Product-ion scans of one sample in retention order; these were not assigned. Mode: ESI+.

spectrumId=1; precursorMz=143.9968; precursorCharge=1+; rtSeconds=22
Product m/z	I(rel)
84.9598	54
97.0077	12
98.0963	4
102.9701	19
120.0236	12
120.9808	16
121.9662	4
122.0192	100
130.9818	11

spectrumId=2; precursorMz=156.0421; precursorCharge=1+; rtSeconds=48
Product m/z	I(rel)
72.9374	69
74.0967	15
90.9477	38
108.9582	17
113.9637	100
114.9644	9
115.9641	8
130.0631	9
131.9742	65
132.9586	8
132.9762	5
133.9749	4
142.9679	3
156.0421	88

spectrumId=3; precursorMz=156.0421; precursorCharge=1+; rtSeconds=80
Product m/z	I(rel)
72.9374	66
73.9377	4
74.0966	12
90.9476	38
102.9480	3
108.9583	5
113.9636	97
114.9663	4
115.9640	13
130.0631	12
131.9742	74
132.9588	6
132.9750	5
156.0421	100

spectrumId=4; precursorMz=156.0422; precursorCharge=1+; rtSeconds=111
Product m/z	I(rel)
72.9374	63
73.9379	4
74.0966	13
90.9478	39
108.9583	10
113.9638	96
114.9658	4
115.9641	14
130.0630	11
131.9743	64
132.9598	4
132.9760	4
133.9747	8
140.9510	4
156.0422	100

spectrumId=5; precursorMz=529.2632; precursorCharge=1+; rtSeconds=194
Product m/z	I(rel)
183.8698	3
294.1567	3
299.1361	16
338.1951	3
368.3048	3
370.1741	15
377.2240	3
415.1951	14
416.1769	3
483.2214	56
484.2250	4
529.2634	100

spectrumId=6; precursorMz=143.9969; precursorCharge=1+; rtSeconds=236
Product m/z	I(rel)
56.9653	5
79.0181	23
84.9598	43
88.0233	24
97.0076	10
102.9703	13
120.0237	12
120.9809	10
121.9661	8
122.0193	100

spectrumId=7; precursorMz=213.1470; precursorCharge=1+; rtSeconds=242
Product m/z	I(rel)
84.9597	9
88.0759	24
131.9303	10
141.0006	22
145.0425	7
149.9409	43
158.0268	9
213.1452	100

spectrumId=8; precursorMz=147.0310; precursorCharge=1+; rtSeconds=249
Product m/z	I(rel)
64.9276	3
97.0077	7
122.0194	14
123.9645	30
124.0150	100
142.0258	16

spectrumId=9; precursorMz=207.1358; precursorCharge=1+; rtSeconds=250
Product m/z	I(rel)
84.9598	100
102.9703	22
113.0904	3
120.9812	8
123.9658	4
125.9866	5
143.9970	34
149.0597	17
184.9696	4
207.1363	18

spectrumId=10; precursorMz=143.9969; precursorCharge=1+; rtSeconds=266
Product m/z	I(rel)
56.9652	6
79.0181	34
84.9599	45
88.0233	38
97.0077	10
102.9704	16
120.0236	12
120.9809	10
121.9662	14
122.0193	100
134.0122	4

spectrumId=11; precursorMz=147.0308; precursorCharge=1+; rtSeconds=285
Product m/z	I(rel)
64.9276	3
97.0076	5
122.0192	13
123.9644	31
124.0149	100
142.0253	18

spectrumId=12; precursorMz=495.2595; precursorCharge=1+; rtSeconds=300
Product m/z	I(rel)
62.9415	5
107.0456	5
332.0149	5
395.2260	7
413.2363	41
414.2398	10
422.2197	7
430.2089	10
431.2481	72
432.2520	7
449.2587	100
467.2698	59
472.2552	13
495.2611	11

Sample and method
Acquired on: Q Exactive
Study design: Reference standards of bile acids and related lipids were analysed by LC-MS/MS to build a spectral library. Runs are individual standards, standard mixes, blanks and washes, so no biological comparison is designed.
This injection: material: murideoxycholic acid; run type: standard; method: C18 reverse phase, positive ESI, Q Exactive
Title: ONR Primary Bile acids
